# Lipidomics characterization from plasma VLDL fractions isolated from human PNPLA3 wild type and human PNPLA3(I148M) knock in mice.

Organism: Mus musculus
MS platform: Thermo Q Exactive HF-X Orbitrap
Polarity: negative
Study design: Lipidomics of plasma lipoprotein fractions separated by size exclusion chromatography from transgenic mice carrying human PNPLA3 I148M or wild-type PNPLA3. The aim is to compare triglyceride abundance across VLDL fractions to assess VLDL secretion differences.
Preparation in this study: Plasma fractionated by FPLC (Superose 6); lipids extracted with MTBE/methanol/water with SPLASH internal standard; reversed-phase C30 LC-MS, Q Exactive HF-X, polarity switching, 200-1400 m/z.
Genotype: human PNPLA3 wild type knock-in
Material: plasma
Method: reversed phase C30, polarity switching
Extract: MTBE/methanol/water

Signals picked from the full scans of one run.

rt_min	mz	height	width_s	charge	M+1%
15.07	756.9455	9.2e4	37	-	-
15.07	386.1300	5.5e4	12	-	-
15.07	235.9192	5.0e4	9	-	-
15.08	735.5823	8.4e4	18	-	-
15.09	224.9475	1.3e5	11	-	-
15.09	455.4113	8.0e4	69	-	-
15.09	237.0757	7.9e4	14	-	-
15.11	245.9891	9.4e4	13	-	-
15.11	262.9897	8.9e4	43	-	-
15.14	249.9640	1.4e5	10	-	-
15.14	325.1846	1.0e5	26	-	-
15.14	231.1103	7.6e4	14	-	-
15.15	248.8295	1.1e5	28	-	-
15.15	634.8808	6.3e4	11	-	-
15.15	342.0529	6.0e4	9	-	-
15.17	249.1203	9.8e4	22	-	-
15.18	399.9598	6.6e4	8	-	-
15.20	287.0697	8.0e4	19	-	-
15.20	413.0909	6.9e4	9	-	-
15.20	216.1179	5.5e4	5	-	-
15.21	249.0095	1.6e5	7	-	-
15.21	349.8752	6.8e4	18	-	-
15.21	241.0947	6.5e4	11	-	-
15.23	224.9481	1.2e5	7	-	-
15.23	582.9088	8.0e4	16	-	-
15.23	350.8677	7.1e4	6	-	-
15.23	372.1273	6.8e4	9	-	-
15.23	219.0985	6.4e4	7	-	-
15.24	248.9370	1.6e5	14	-	-
15.24	224.9436	1.6e5	19	-	-
15.24	288.9365	8.5e4	12	-	-
15.24	290.1196	8.3e4	14	-	-
15.24	227.0281	5.5e4	7	-	-
15.24	329.1584	5.5e4	26	-	-
15.26	249.9636	1.4e5	11	-	-
15.26	814.6017	1.2e5	11	-	-
15.26	735.5822	7.1e4	7	-	-
15.26	292.0901	5.9e4	12	-	-
15.27	484.9550	1.0e5	38	-	-
15.27	701.5856	6.1e4	7	-	-
15.27	719.5878	6.1e4	15	-	-
15.29	306.9194	7.3e4	7	-	-
15.30	756.9451	9.9e4	10	-	-
15.30	920.9521	6.2e4	17	-	-
15.30	758.9427	5.5e4	7	-	-
15.32	315.0822	7.0e4	14	-	-
15.33	709.6470	7.8e4	7	-	-
15.33	642.8072	6.9e4	11	-	-
15.34	1029.8725	1.0e5	18	-	-
15.34	312.9112	9.1e4	33	-	-
15.34	237.0757	7.7e4	26	-	-
15.37	209.1542	7.2e4	13	-	-
15.37	235.9193	6.8e4	22	-	-
15.37	602.8545	6.2e4	7	-	-
15.37	472.9360	5.9e4	7	-	-
15.39	369.1030	1.0e5	25	-	-
15.39	471.9432	8.1e4	16	-	-
15.39	357.1532	7.2e4	8	-	-
15.39	203.0600	6.4e4	22	-	-
15.40	357.1162	9.0e4	8	-	-
15.40	218.0782	8.4e4	6	-	-
15.40	371.9014	5.8e4	12	-	-
15.40	342.0531	5.4e4	4	-	-
15.42	415.9248	4.8e4	4	-	-
15.43	224.9466	1.3e5	6	-	-
15.43	386.1300	7.1e4	9	-	-
15.45	249.9638	1.5e5	11	-	-
15.45	508.8924	5.7e4	14	-	-
15.46	582.8826	6.4e4	8	-	-
15.48	466.9442	5.4e4	5	-	-
15.49	455.1520	8.6e4	24	-	-
15.51	249.1173	1.0e5	23	-	-
15.52	243.0605	1.0e5	15	-	-
15.52	358.0868	7.5e4	22	-	-
15.54	228.9823	6.2e4	5	-	-
15.54	590.8978	6.0e4	10	-	-
15.54	638.8128	5.0e4	11	-	-
15.55	325.1846	8.8e4	41	-	-
15.55	284.9428	7.2e4	11	-	-
15.55	652.8295	6.5e4	11	-	-
15.57	278.1111	9.2e4	19	-	-
15.57	372.1273	7.6e4	10	-	-
15.57	208.0494	5.4e4	11	-	-
15.58	317.0967	1.0e5	66	-	-
15.58	290.1196	8.2e4	27	-	-
15.58	762.6031	7.6e4	7	-	-
15.58	640.8103	7.0e4	85	-	-
15.58	415.9250	5.9e4	6	-	-
15.58	582.8819	5.7e4	10	-	-
15.59	743.5956	7.7e4	15	-	-
15.61	346.9972	6.6e4	13	-	-
15.65	245.9889	1.0e5	8	-	-
15.65	262.9897	9.0e4	14	-	-
15.65	212.9649	7.4e4	34	-	-
15.67	248.9365	8.8e4	8	-	-
15.68	458.8944	7.0e4	6	-	-
15.70	249.9639	1.7e5	13	-	-
15.70	248.8269	1.1e5	18	-	-
15.70	329.1583	6.4e4	7	-	-
15.70	484.4460	6.3e4	11	-	-
15.71	238.0080	1.0e5	32	-	-
15.71	371.9020	7.6e4	10	-	-
15.73	247.7948	8.8e4	37	-	-
15.73	413.0907	7.4e4	16	-	-
15.73	793.6294	5.1e4	10	-	-
15.76	357.1534	6.6e4	5	-	-
15.76	227.0280	6.3e4	13	-	-
15.77	249.9637	1.8e5	6	-	-
15.77	756.9455	1.0e5	33	-	-
15.77	285.9093	7.2e4	17	-	-
15.79	278.1112	8.4e4	9	-	-
15.80	312.9110	7.7e4	8	-	-
15.80	753.5776	6.8e4	8	-	-
15.80	731.6230	6.8e4	11	-	-
15.82	685.5905	1.3e5	11	-	-
15.82	280.0900	9.9e4	21	-	-
15.82	550.9451	8.9e4	50	-	-
15.82	284.9429	8.4e4	37	-	-
15.82	300.0816	8.2e4	46	-	-
15.83	224.9467	1.4e5	26	-	-
15.83	301.1152	5.8e4	13	-	-
15.84	840.9460	8.7e4	35	-	-
15.86	690.9558	7.9e4	11	-	-
15.86	642.8078	6.8e4	9	-	-
15.86	512.4774	6.3e4	6	-	-
15.87	550.8804	1.1e5	18	-	-
15.87	235.9194	6.9e4	9	-	-
15.87	454.4358	6.8e4	5	-	-
15.89	248.8298	9.8e4	13	-	-
15.89	458.8952	7.7e4	9	-	-
15.89	1029.8710	7.0e4	4	-	-
15.90	582.8820	7.7e4	10	-	-
15.92	249.0097	1.7e5	11	-	-
15.92	552.9426	9.4e4	43	-	-
15.92	500.9067	7.1e4	11	-	-
15.92	413.0910	7.1e4	10	-	-
15.92	456.8981	5.6e4	8	-	-
15.93	249.9639	2.0e5	28	-	-
15.93	243.0604	9.8e4	22	-	-
15.93	455.4111	8.5e4	17	-	-
15.93	358.0865	8.5e4	39	-	-
15.93	793.6283	7.8e4	11	-	-
15.93	315.0821	7.5e4	8	-	-
15.93	357.1531	7.4e4	4	-	-
15.95	540.8578	1.0e5	95	-	-
15.95	640.8103	9.8e4	8	-	-
15.95	208.0726	8.4e4	65	-	-
15.95	616.8708	4.8e4	11	-	-
15.96	652.8291	8.8e4	30	-	-
15.96	484.9549	8.7e4	33	-	-
15.96	278.1111	8.7e4	20	-	-
15.96	425.4007	8.2e4	11	-	-
15.96	235.9192	7.2e4	9	-	-
15.96	362.9418	7.2e4	5	-	-
15.96	590.8992	5.9e4	4	-	-
15.98	498.7863	1.7e5	4	-	-
15.98	317.9657	9.3e4	10	-	-
15.98	350.8679	8.1e4	8	-	-
15.98	371.9015	7.1e4	7	-	-
15.98	772.9584	6.3e4	11	-	-
15.98	844.9478	6.0e4	8	-	-
15.99	469.7820	1.6e5	5	-	-
15.99	248.8264	7.8e4	6	-	-
15.99	576.8828	6.6e4	14	-	-
16.01	378.9188	2.0e5	81	-	-
16.01	346.9975	8.1e4	11	-	-
16.01	372.1274	6.4e4	9	-	-
16.01	439.8894	6.1e4	12	-	-
16.01	469.4267	5.5e4	7	-	-
16.02	239.9030	7.3e4	8	-	-
16.04	224.9422	1.3e5	15	-	-
16.04	539.5054	1.0e5	23	-	-
16.04	523.5098	7.4e4	16	-	-
16.04	1029.8727	6.1e4	4	-	-
16.04	222.8783	5.5e4	6	-	-
16.05	299.9192	1.8e5	9	-	-
16.05	232.9317	1.8e5	3	-	-
16.05	349.8751	7.2e4	13	-	-
16.05	484.4465	6.8e4	4	-	-
16.05	440.4195	6.2e4	7	-	-
16.06	224.9450	1.6e5	15	-	-
16.06	357.1164	1.0e5	35	-	-
16.08	230.0415	7.3e4	31	-	-
16.08	393.9435	6.1e4	9	-	-
16.09	624.8597	9.5e4	199	-	-
16.09	315.0820	8.0e4	8	-	-
16.11	203.0600	8.4e4	11	-	-
16.11	658.8202	6.0e4	11	-	-
16.14	231.0485	9.0e4	62	-	-
16.15	248.7297	1.5e5	51	-	-
16.15	280.0899	9.3e4	14	-	-
16.15	358.8996	7.2e4	8	-	-
16.17	840.9451	7.5e4	7	-	-
16.17	458.8950	5.7e4	9	-	-
16.17	414.9849	5.3e4	9	-	-
16.18	248.9372	1.4e5	11	-	-
16.18	471.9433	9.3e4	4	-	-
16.18	262.9897	8.3e4	28	-	-
16.20	609.5583	1.2e5	6	-	-
16.20	677.5455	9.7e4	9	-	-
